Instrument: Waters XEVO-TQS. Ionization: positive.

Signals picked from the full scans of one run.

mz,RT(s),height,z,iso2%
752.490,373,5.9e6,-,-
535.053,389,5.9e6,-,-
798.959,446,5.9e6,-,-
388.400,481,5.7e6,-,-
496.134,484,5.8e6,-,-
564.434,487,5.8e6,-,-
496.454,509,5.5e6,-,-
667.360,519,5.8e6,-,-
667.424,531,5.9e6,-,-
841.971,531,5.9e6,-,-
358.057,535,5.2e6,-,-
606.040,538,5.1e6,-,-
